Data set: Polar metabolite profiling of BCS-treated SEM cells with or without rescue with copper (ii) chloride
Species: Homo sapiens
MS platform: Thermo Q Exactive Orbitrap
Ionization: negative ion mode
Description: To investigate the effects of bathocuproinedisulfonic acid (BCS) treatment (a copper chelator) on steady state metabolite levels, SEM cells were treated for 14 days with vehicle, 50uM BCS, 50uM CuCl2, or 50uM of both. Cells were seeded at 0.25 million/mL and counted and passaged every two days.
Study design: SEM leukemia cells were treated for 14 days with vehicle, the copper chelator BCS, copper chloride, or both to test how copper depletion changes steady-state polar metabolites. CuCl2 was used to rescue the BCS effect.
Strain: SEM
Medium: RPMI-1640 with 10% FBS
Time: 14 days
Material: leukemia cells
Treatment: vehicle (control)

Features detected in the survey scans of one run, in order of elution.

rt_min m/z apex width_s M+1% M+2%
7.19 131.035 3.9e5 7 - -
7.19 153.019 3.9e5 12 - -
7.19 368.982 3.8e5 9 - -
7.19 123.045 3.8e5 9 - -
7.19 387.822 3.7e5 10 - -
7.19 301.038 3.6e5 7 - -
7.19 313.057 3.4e5 8 - -
7.19 329.033 3.4e5 8 - -
7.19 319.067 3.2e5 14 - -
7.19 153.991 3.0e5 10 - -
7.19 333.027 3.0e5 4 - -
7.19 311.041 2.9e5 11 - -
7.19 174.041 2.8e5 9 - -
7.19 369.064 2.5e5 6 - -
7.19 248.021 2.5e5 9 - -
7.19 233.067 2.3e5 9 - -
7.19 441.048 2.2e5 6 - -
7.19 361.078 2.2e5 17 - -
7.19 501.089 2.1e5 7 - -
7.19 323.025 2.0e5 6 - -
7.19 413.053 2.0e5 3 - -
7.19 490.906 2.0e5 6 - -
7.19 251.004 1.9e5 11 - -
7.19 307.067 1.9e5 6 - -
7.19 385.078 1.8e5 7 - -
7.19 325.038 1.8e5 6 - -
7.19 211.025 1.8e5 10 - -
7.19 405.068 1.7e5 14 - -
7.19 471.078 1.7e5 9 - -
7.19 152.035 1.7e5 10 - -
7.19 391.052 1.6e5 9 - -
7.19 72.993 1.6e5 9 - -
7.19 342.983 1.5e5 7 - -
7.19 303.975 1.4e5 19 - -
7.19 435.078 1.4e5 9 - -
7.19 373.021 1.2e5 9 - -
7.19 261.980 1.1e5 36 - -
7.19 557.985 1.1e5 9 - -
7.21 389.073 4.1e5 13 37 -
7.21 299.041 3.0e5 14 - -
